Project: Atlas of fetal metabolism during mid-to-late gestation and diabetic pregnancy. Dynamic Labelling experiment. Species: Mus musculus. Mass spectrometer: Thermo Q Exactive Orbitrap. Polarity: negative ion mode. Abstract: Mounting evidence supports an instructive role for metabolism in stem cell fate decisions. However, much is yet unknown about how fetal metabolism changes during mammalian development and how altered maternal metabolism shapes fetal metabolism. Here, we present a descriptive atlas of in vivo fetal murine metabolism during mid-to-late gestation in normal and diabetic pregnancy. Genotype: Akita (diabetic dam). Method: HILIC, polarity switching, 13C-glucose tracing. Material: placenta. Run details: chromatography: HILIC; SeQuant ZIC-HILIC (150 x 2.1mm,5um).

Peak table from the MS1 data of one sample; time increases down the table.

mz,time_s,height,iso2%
286.9107,758,3.6e4,-
336.8971,758,3.4e4,-
134.8930,758,3.4e4,-
210.9302,758,2.3e4,-
310.9008,758,1.8e4,-
288.9078,758,1.5e4,-
154.0493,758,1.1e4,-
388.8900,758,1.0e4,-
127.0385,758,8.0e3,-
242.1749,758,6.8e3,-
180.9246,762,1.2e4,-
136.8901,762,9.5e3,-
194.9137,762,9.4e3,-
392.8329,762,9.2e3,-
233.9229,765,3.9e4,-
136.0388,765,8.2e3,-
234.9201,768,2.5e4,-
153.0905,768,7.4e3,-
229.0791,772,5.5e4,-
478.9629,772,2.0e4,-
145.0896,772,1.9e4,-
131.0350,772,1.8e4,-
236.1040,772,1.7e4,-
417.1779,772,8.3e3,-
264.1595,772,7.8e3,-
255.0386,772,6.9e3,-
203.0554,775,1.2e5,-
462.9892,775,5.1e4,-
194.0896,775,5.0e4,-
300.0541,775,4.4e4,-
205.0525,775,3.7e4,-
144.0439,775,2.8e4,-
488.9806,775,2.6e4,-
448.9884,775,2.0e4,-
393.0018,775,1.6e4,-
301.0640,775,1.4e4,-
427.0062,775,1.4e4,-
235.1803,775,1.2e4,-
546.0680,775,1.2e4,-
151.0496,775,9.5e3,-
263.0670,775,9.0e3,-
291.0539,778,1.6e5,-
357.0252,778,1.5e5,-
397.0175,778,8.3e4,-
115.9192,778,7.8e4,-
265.0560,778,6.9e4,-
251.0613,778,5.0e4,-
459.1406,778,5.0e4,-
143.0810,778,4.7e4,-
181.0578,778,4.5e4,-
372.9990,778,4.2e4,-
419.1481,778,4.1e4,-
525.1118,778,4.1e4,-
287.0378,778,3.8e4,-
307.0277,778,3.8e4,-
146.0938,778,3.7e4,-
230.0745,778,3.7e4,-
269.0720,778,3.7e4,-
223.0866,778,3.6e4,-
353.1767,778,3.6e4,-
356.1844,778,3.6e4,-
327.0301,778,3.2e4,-
412.9915,778,3.0e4,-
374.1325,778,3.0e4,-
440.1040,778,2.9e4,-
565.1042,778,2.8e4,-
334.1404,778,2.8e4,-
210.0845,778,2.7e4,-
329.1582,778,2.0e4,-
263.0793,778,1.8e4,-
267.0354,778,1.7e4,-
205.0760,778,1.6e4,-
631.0760,778,1.6e4,-
482.9715,778,1.5e4,-
457.0180,778,1.4e4,-
225.0820,778,1.4e4,-
504.9532,778,1.2e4,-
165.0628,778,1.2e4,-
541.0857,778,1.1e4,-
95.9841,778,9.4e3,-
116.9193,778,8.7e3,-
141.0542,778,7.5e3,-
271.2268,778,7.3e3,-
227.1640,778,6.7e3,-
337.1843,782,3.3e4,-
199.0684,782,2.5e4,-
141.0654,782,2.5e4,-
276.9310,782,2.4e4,-
122.0343,782,2.3e4,-
145.1016,782,1.8e4,-
582.9307,782,1.4e4,-
379.0410,782,1.2e4,-
145.1043,782,1.1e4,-
82.0396,782,1.0e4,-
137.0228,782,9.3e3,-
138.0293,782,7.6e3,-
343.0623,782,7.3e3,-
502.9816,785,2.5e4,-
406.0179,785,1.9e4,-
480.0964,785,1.7e4,-
